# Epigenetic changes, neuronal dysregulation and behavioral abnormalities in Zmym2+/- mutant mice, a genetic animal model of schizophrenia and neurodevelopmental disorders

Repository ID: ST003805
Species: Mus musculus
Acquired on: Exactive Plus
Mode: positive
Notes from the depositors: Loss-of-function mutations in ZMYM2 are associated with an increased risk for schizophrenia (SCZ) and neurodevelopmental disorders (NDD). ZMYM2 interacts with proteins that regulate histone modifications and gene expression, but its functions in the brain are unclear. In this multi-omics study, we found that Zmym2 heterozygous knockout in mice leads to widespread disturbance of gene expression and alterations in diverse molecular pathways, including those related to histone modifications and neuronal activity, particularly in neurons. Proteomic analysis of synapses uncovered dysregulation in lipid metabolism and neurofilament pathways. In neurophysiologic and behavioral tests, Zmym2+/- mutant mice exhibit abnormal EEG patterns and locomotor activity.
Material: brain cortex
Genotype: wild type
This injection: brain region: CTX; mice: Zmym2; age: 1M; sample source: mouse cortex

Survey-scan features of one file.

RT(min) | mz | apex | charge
5.40 | 585.477 | 9.6e4 | -
5.40 | 522.356 | 9.2e4 | -
5.40 | 453.357 | 8.4e4 | -
5.41 | 397.331 | 7.1e5 | -
5.41 | 498.416 | 3.2e5 | -
5.41 | 285.243 | 1.0e5 | -
5.41 | 245.132 | 9.4e4 | -
5.41 | 358.368 | 4.0e5 | -
5.41 | 414.359 | 2.7e5 | 1
5.41 | 496.421 | 2.4e5 | 1
5.41 | 405.299 | 1.7e5 | -
5.41 | 246.207 | 1.6e5 | -
5.41 | 467.280 | 1.1e5 | -
5.42 | 329.248 | 2.5e5 | 1
5.42 | 540.448 | 2.5e5 | -
5.42 | 584.474 | 1.6e5 | -
5.42 | 367.195 | 1.0e5 | -
5.42 | 360.290 | 2.1e5 | -
5.42 | 398.335 | 1.7e5 | -
5.42 | 458.190 | 8.7e4 | -
5.43 | 419.315 | 5.1e5 | 1
5.43 | 303.289 | 3.9e5 | 1
5.43 | 379.321 | 3.5e5 | 1
5.43 | 428.374 | 3.0e5 | -
5.43 | 452.395 | 2.7e5 | -
5.43 | 353.341 | 1.8e5 | -
5.43 | 361.311 | 1.4e5 | -
5.43 | 353.303 | 1.3e5 | -
5.43 | 391.342 | 1.2e5 | -
5.43 | 412.351 | 9.1e4 | -
5.43 | 569.461 | 9.1e4 | -
5.43 | 491.372 | 7.6e4 | -
5.43 | 249.185 | 7.2e4 | -
5.43 | 408.368 | 3.1e5 | -
5.43 | 373.211 | 2.0e5 | 1
5.43 | 320.316 | 1.2e5 | -
5.43 | 361.293 | 8.8e4 | -
5.43 | 344.353 | 7.6e4 | -
5.43 | 364.342 | 2.7e5 | 1
5.43 | 568.355 | 1.9e5 | -
5.43 | 347.315 | 1.9e5 | -
5.44 | 314.306 | 2.1e5 | -
5.44 | 429.377 | 1.1e5 | -
5.44 | 281.248 | 9.2e4 | -
5.44 | 472.364 | 7.8e4 | -
5.44 | 464.314 | 3.9e5 | -
5.44 | 395.278 | 1.5e5 | -
5.44 | 503.374 | 9.2e4 | -
5.44 | 509.383 | 8.0e4 | -
5.45 | 508.377 | 1.1e5 | -
5.45 | 314.342 | 8.9e4 | -
5.45 | 336.290 | 1.2e5 | -
5.45 | 679.488 | 1.2e5 | -
5.46 | 343.195 | 3.3e5 | 1
5.46 | 278.233 | 1.9e5 | -
5.46 | 417.199 | 1.2e5 | -
5.46 | 417.337 | 8.8e4 | -
5.46 | 349.212 | 4.8e5 | 1
5.46 | 465.318 | 1.3e5 | -
5.46 | 270.279 | 1.3e5 | -
5.46 | 356.324 | 1.0e5 | -
5.47 | 427.390 | 5.4e5 | 1
5.47 | 305.248 | 4.3e5 | 1
5.47 | 450.322 | 2.2e5 | -
5.47 | 434.190 | 1.4e5 | -
5.47 | 428.172 | 1.2e5 | -
5.47 | 325.273 | 8.3e4 | -
5.47 | 343.204 | 9.8e4 | -
5.47 | 449.373 | 8.0e4 | -
5.47 | 513.436 | 7.9e4 | -
5.47 | 411.183 | 8.7e4 | -
5.48 | 265.144 | 1.2e5 | -
5.49 | 497.345 | 8.0e4 | -
5.50 | 455.277 | 8.2e4 | -
5.50 | 425.327 | 7.9e4 | -
5.50 | 715.513 | 4.9e5 | 1
5.51 | 247.133 | 2.7e5 | 1
5.51 | 747.481 | 7.4e4 | 1
5.51 | 421.306 | 3.3e5 | -
5.51 | 443.393 | 7.2e4 | -
5.51 | 401.209 | 2.9e5 | 1
5.51 | 297.279 | 2.1e5 | 1
5.51 | 489.356 | 7.7e4 | -
5.52 | 598.318 | 2.3e5 | 1
5.52 | 352.322 | 1.1e5 | -
5.52 | 429.298 | 9.0e4 | -
5.53 | 405.337 | 9.2e4 | -
5.53 | 422.310 | 8.8e4 | -
5.53 | 631.332 | 1.6e5 | 1
5.53 | 614.341 | 8.5e4 | 1
5.55 | 283.263 | 3.0e5 | 1
5.55 | 300.290 | 2.9e5 | 1
5.55 | 385.332 | 2.0e5 | 1
5.55 | 611.267 | 1.0e5 | -
5.55 | 550.388 | 7.5e4 | 1
5.55 | 504.307 | 4.5e5 | 1
5.55 | 526.289 | 2.5e5 | 1
5.56 | 350.304 | 1.9e5 | -
5.57 | 328.321 | 5.8e5 | 1
5.57 | 265.253 | 2.1e5 | 1
5.57 | 374.327 | 6.1e5 | 1
5.57 | 339.290 | 3.4e5 | 1
5.57 | 395.257 | 2.7e5 | -
5.57 | 434.275 | 8.1e4 | -
5.58 | 388.342 | 2.3e5 | 1
5.59 | 358.304 | 2.0e5 | -
5.59 | 323.256 | 1.7e5 | -
5.59 | 518.370 | 8.1e4 | -
5.60 | 270.978 | 7.2e4 | -
5.61 | 408.309 | 4.0e5 | 1
5.61 | 425.215 | 2.5e5 | -
5.61 | 361.332 | 1.7e5 | -
5.62 | 228.196 | 3.0e5 | 1
5.62 | 348.290 | 2.1e5 | 1
5.62 | 395.278 | 1.0e5 | -
5.62 | 378.359 | 7.7e4 | -
5.62 | 288.922 | 7.2e4 | -
5.63 | 417.369 | 1.5e5 | 1
5.63 | 242.212 | 9.0e4 | -
5.63 | 376.343 | 3.4e5 | -
5.63 | 356.280 | 1.7e5 | 1
5.63 | 383.256 | 5.5e5 | 1
5.63 | 711.576 | 2.5e5 | 1
5.63 | 249.185 | 2.5e5 | 1
5.63 | 697.561 | 2.5e5 | 1
5.63 | 384.347 | 9.9e4 | -
5.64 | 284.295 | 2.7e5 | 1
5.64 | 253.253 | 1.2e5 | -
5.64 | 377.346 | 7.3e4 | -
5.65 | 343.285 | 2.4e5 | 1
5.65 | 325.274 | 7.5e4 | -
5.66 | 496.250 | 1.1e5 | 1
5.66 | 491.295 | 1.2e5 | -
5.67 | 395.353 | 8.0e4 | -
5.68 | 504.391 | 1.2e5 | -
5.68 | 436.356 | 1.0e5 | -
5.68 | 550.388 | 5.3e5 | 1
5.69 | 365.267 | 1.2e5 | -
5.69 | 517.387 | 8.6e4 | -
5.69 | 572.370 | 8.3e4 | -
5.69 | 496.437 | 7.9e4 | -
5.69 | 451.149 | 7.4e4 | -
5.69 | 369.337 | 2.6e5 | 1
5.69 | 355.321 | 2.6e5 | 1
5.69 | 363.182 | 1.7e5 | 1
5.69 | 509.346 | 1.1e5 | 1
5.69 | 551.435 | 1.0e5 | -
5.69 | 423.347 | 8.9e4 | -
5.69 | 527.451 | 7.9e4 | -
5.69 | 533.382 | 7.7e4 | -
5.70 | 377.303 | 2.3e5 | 1
5.70 | 295.195 | 1.9e5 | -
5.70 | 301.212 | 1.7e5 | 1
5.70 | 393.299 | 1.1e5 | -
5.70 | 377.198 | 1.1e5 | -
5.70 | 327.221 | 9.5e4 | -
5.70 | 561.414 | 7.9e4 | -
5.70 | 531.403 | 7.7e4 | -
5.70 | 337.310 | 7.5e4 | -
5.70 | 355.216 | 1.7e5 | 1
5.70 | 386.363 | 1.2e5 | -
5.70 | 380.173 | 8.8e4 | -
5.70 | 420.319 | 8.5e4 | -
5.71 | 477.356 | 1.2e5 | -
5.71 | 369.199 | 8.3e4 | -
5.71 | 431.170 | 8.1e4 | -
5.72 | 324.290 | 1.3e5 | 1
5.72 | 793.033 | 7.9e4 | -
5.72 | 445.186 | 7.7e4 | -
5.72 | 411.347 | 5.5e5 | 1
5.72 | 433.330 | 3.4e5 | 1
5.72 | 442.390 | 3.0e5 | 1
5.72 | 393.337 | 2.4e5 | 1
5.72 | 642.517 | 7.3e4 | -
5.72 | 328.321 | 6.0e5 | 1
5.72 | 350.304 | 2.3e5 | 1
5.72 | 401.342 | 1.2e5 | 1
5.72 | 598.491 | 1.0e5 | 1
5.74 | 554.463 | 1.1e5 | 1
5.74 | 510.437 | 1.3e5 | 1
5.75 | 466.411 | 1.6e5 | 1
5.75 | 354.337 | 1.3e5 | 1
5.75 | 399.251 | 3.8e5 | 1
5.76 | 422.384 | 1.7e5 | 1
5.76 | 244.191 | 1.0e5 | -
5.76 | 361.332 | 1.0e5 | -
5.76 | 228.196 | 3.3e5 | 1
5.76 | 417.369 | 2.1e5 | 1
5.76 | 378.358 | 2.0e5 | 1
5.76 | 334.332 | 1.1e5 | -
5.76 | 242.212 | 9.2e4 | -
5.76 | 353.245 | 8.2e4 | -
5.76 | 408.309 | 5.2e5 | 1
5.76 | 317.305 | 2.6e5 | 1
5.77 | 348.290 | 1.3e5 | 1
5.77 | 552.371 | 1.0e5 | 1
5.77 | 469.389 | 1.2e5 | -
5.78 | 315.337 | 1.4e5 | 1
5.78 | 374.303 | 7.6e4 | -
5.79 | 306.277 | 7.1e5 | 1
5.79 | 519.360 | 2.5e5 | 1
5.79 | 497.378 | 8.1e4 | -
5.79 | 384.347 | 1.5e5 | 1
5.79 | 406.330 | 1.3e5 | 1
5.80 | 338.342 | 1.5e5 | 1
5.80 | 475.298 | 1.1e5 | -
5.80 | 252.046 | 2.6e5 | -
5.80 | 492.324 | 1.2e5 | 1
5.81 | 441.298 | 8.1e4 | -
5.81 | 315.290 | 1.9e5 | 1
5.81 | 447.345 | 8.4e4 | -
5.82 | 413.267 | 1.7e5 | 1
5.82 | 550.355 | 1.6e5 | -
5.82 | 297.083 | 1.4e5 | 1
5.82 | 455.335 | 1.2e5 | 1
5.84 | 267.268 | 1.3e5 | -
5.85 | 739.607 | 3.5e5 | 1
5.85 | 390.358 | 2.6e5 | -
5.85 | 393.299 | 2.2e5 | -
5.85 | 385.332 | 1.8e5 | 1
5.85 | 711.577 | 1.3e5 | -
5.85 | 456.441 | 1.2e5 | 1
5.85 | 508.413 | 8.1e4 | -
5.85 | 388.342 | 2.8e5 | 1
5.85 | 399.347 | 1.5e5 | -
5.85 | 398.275 | 1.4e5 | -
5.85 | 523.361 | 8.0e4 | -
5.86 | 518.406 | 1.2e5 | 1
5.88 | 434.170 | 1.8e5 | 1
5.88 | 321.210 | 1.3e5 | -
5.88 | 389.198 | 1.1e5 | -
5.89 | 327.227 | 1.5e5 | -
5.89 | 374.305 | 7.2e4 | -
5.89 | 236.084 | 8.6e4 | -
5.91 | 339.287 | 4.0e5 | 1
5.91 | 445.120 | 1.8e5 | 1
5.91 | 494.173 | 1.7e5 | 1
5.91 | 488.311 | 1.1e5 | 1
5.91 | 552.370 | 7.5e4 | -
5.92 | 365.303 | 3.5e5 | -
5.93 | 554.176 | 5.8e5 | 1
5.93 | 371.101 | 3.3e5 | 1
5.93 | 711.575 | 2.4e5 | 1
5.93 | 610.505 | 1.6e5 | -
5.93 | 358.331 | 1.5e5 | -
5.93 | 419.350 | 8.0e4 | -
5.93 | 652.515 | 7.8e4 | -
5.93 | 460.258 | 2.5e5 | -
5.93 | 640.515 | 1.6e5 | -
5.93 | 534.262 | 1.6e5 | -
5.93 | 381.257 | 1.4e5 | -
5.93 | 554.479 | 1.4e5 | 1
5.93 | 484.436 | 1.1e5 | -
5.93 | 547.398 | 1.1e5 | -
5.93 | 343.321 | 8.5e4 | -
5.93 | 479.373 | 8.5e4 | -
5.93 | 226.952 | 8.4e4 | -
5.93 | 500.432 | 7.8e4 | -
5.94 | 551.253 | 2.9e5 | -
5.94 | 304.285 | 1.5e5 | -
5.94 | 517.272 | 1.3e5 | -
5.94 | 298.310 | 1.0e5 | -
5.94 | 455.373 | 1.8e5 | -
5.94 | 746.596 | 1.8e5 | -
5.95 | 384.307 | 6.7e5 | -
5.95 | 450.288 | 4.1e5 | -
5.95 | 493.311 | 3.4e5 | -
5.95 | 824.584 | 3.1e5 | -
5.95 | 903.544 | 2.3e5 | -
5.95 | 401.343 | 2.2e5 | -
5.95 | 402.338 | 5.5e5 | -
5.95 | 769.574 | 5.4e5 | 1
5.95 | 540.463 | 3.2e5 | -
5.95 | 612.484 | 3.1e5 | -
5.96 | 472.400 | 1.9e5 | -
5.96 | 317.306 | 2.9e5 | -
5.96 | 404.374 | 2.6e5 | -
5.96 | 526.447 | 2.4e5 | -
5.96 | 747.592 | 7.2e5 | 1
5.96 | 244.264 | 3.0e5 | -
5.96 | 439.256 | 2.7e5 | -
5.96 | 654.530 | 2.1e5 | -
5.97 | 350.306 | 6.9e5 | 1
5.97 | 486.416 | 1.7e5 | -
5.97 | 416.354 | 4.3e5 | -
5.97 | 825.588 | 2.0e5 | -
5.98 | 570.473 | 3.8e5 | -
5.98 | 815.593 | 3.1e5 | -
5.98 | 463.300 | 2.8e5 | -
5.98 | 458.287 | 2.3e5 | -
5.98 | 283.263 | 1.8e5 | -
5.98 | 512.432 | 3.2e5 | -
5.99 | 511.256 | 3.4e5 | -
5.99 | 640.514 | 1.9e5 | -
5.99 | 472.400 | 1.8e5 | -
6.00 | 598.505 | 2.0e5 | -
6.00 | 369.337 | 2.7e5 | -
6.00 | 584.489 | 2.3e5 | -
6.00 | 278.233 | 2.1e5 | -
6.00 | 403.281 | 1.5e5 | -
6.00 | 444.272 | 2.8e5 | -
6.00 | 498.416 | 2.2e5 | -
6.00 | 582.473 | 2.0e5 | -
6.00 | 542.442 | 1.7e5 | -
6.00 | 610.505 | 1.5e5 | -
6.01 | 341.322 | 3.6e5 | -
6.01 | 540.463 | 2.7e5 | -
6.01 | 551.253 | 2.7e5 | -
6.01 | 460.258 | 2.7e5 | -
6.01 | 385.332 | 2.6e5 | -
6.01 | 534.263 | 1.6e5 | -
6.01 | 377.269 | 1.4e5 | -
6.01 | 381.331 | 2.8e5 | -
6.01 | 458.348 | 1.8e5 | -
6.01 | 655.336 | 1.7e5 | -
6.01 | 391.319 | 1.6e5 | -
6.01 | 624.520 | 1.5e5 | -
6.01 | 524.546 | 1.4e5 | -
6.01 | 484.400 | 1.4e5 | -
6.01 | 483.405 | 1.2e5 | -
6.01 | 495.405 | 1.1e5 | -
6.01 | 317.306 | 8.4e4 | -
6.02 | 383.352 | 3.0e5 | -
6.02 | 348.312 | 1.7e5 | -
6.02 | 433.330 | 1.7e5 | -
6.02 | 451.378 | 1.1e5 | -
6.02 | 465.394 | 1.0e5 | -
6.02 | 411.347 | 2.2e5 | 1
6.02 | 343.285 | 1.3e5 | -
6.02 | 572.452 | 1.1e5 | -
6.02 | 524.234 | 9.8e4 | -
6.03 | 407.353 | 2.3e5 | -
6.03 | 272.295 | 1.4e5 | -
6.03 | 640.515 | 1.3e5 | -
6.03 | 407.294 | 1.1e5 | -
6.03 | 743.618 | 8.8e4 | -
6.03 | 381.338 | 1.6e5 | -
6.03 | 269.248 | 1.4e5 | -
6.03 | 765.604 | 1.3e5 | -
6.03 | 556.459 | 1.1e5 | -
6.03 | 540.428 | 1.0e5 | -
6.03 | 546.402 | 1.0e5 | -
6.03 | 584.453 | 9.9e4 | -
6.04 | 637.306 | 1.6e5 | -
6.04 | 712.578 | 1.3e5 | -
6.04 | 502.375 | 1.3e5 | -
6.04 | 393.336 | 1.2e5 | -
6.04 | 255.232 | 1.2e5 | -
6.04 | 458.421 | 1.1e5 | -
6.04 | 743.544 | 1.1e5 | -
6.04 | 457.408 | 9.9e4 | -
6.04 | 386.399 | 9.7e4 | -
6.04 | 477.356 | 9.0e4 | -
6.04 | 361.223 | 8.0e4 | -
6.04 | 453.358 | 7.4e4 | -
6.04 | 682.527 | 7.4e4 | -
6.04 | 442.389 | 1.7e5 | -
6.04 | 421.335 | 1.2e5 | -
6.04 | 379.283 | 7.3e4 | -
6.04 | 425.363 | 5.5e5 | 1
6.04 | 527.451 | 8.8e4 | -
6.04 | 282.280 | 8.4e4 | -
6.04 | 440.382 | 8.0e4 | -
6.05 | 447.345 | 3.3e5 | -
6.05 | 456.405 | 3.1e5 | -
6.05 | 389.341 | 1.2e5 | -
6.05 | 509.421 | 1.1e5 | -
6.05 | 652.516 | 7.1e4 | -
6.05 | 339.326 | 8.1e4 | -
6.06 | 401.342 | 4.3e5 | 1
6.07 | 284.295 | 1.7e5 | -
6.07 | 781.634 | 1.1e5 | -
6.07 | 467.374 | 7.2e4 | -
6.08 | 711.576 | 2.2e5 | -
6.08 | 332.288 | 1.4e5 | -
6.08 | 575.429 | 7.2e4 | -
6.09 | 423.324 | 8.5e4 | -
6.09 | 405.335 | 7.7e4 | -
6.09 | 331.321 | 1.4e5 | -
6.10 | 392.375 | 8.2e4 | -
6.11 | 348.348 | 7.7e4 | -
6.11 | 519.405 | 1.2e5 | 2
6.12 | 394.295 | 1.2e5 | -
6.12 | 421.330 | 1.0e5 | -
6.13 | 771.576 | 5.3e5 | 1
6.13 | 449.338 | 4.2e5 | 1
6.13 | 803.544 | 9.5e4 | -
6.13 | 337.272 | 8.1e4 | -
6.14 | 279.160 | 2.9e5 | -
6.14 | 626.350 | 2.4e5 | 1
6.14 | 429.241 | 2.9e5 | 1
6.16 | 336.327 | 4.8e5 | 1
6.16 | 358.309 | 2.3e5 | -
6.16 | 236.060 | 7.5e4 | -
6.17 | 357.301 | 1.7e5 | -
6.17 | 413.363 | 9.9e4 | -
6.17 | 523.362 | 7.7e4 | -
6.17 | 416.374 | 1.7e5 | -
6.17 | 497.421 | 1.2e5 | -
6.18 | 457.294 | 7.2e4 | -
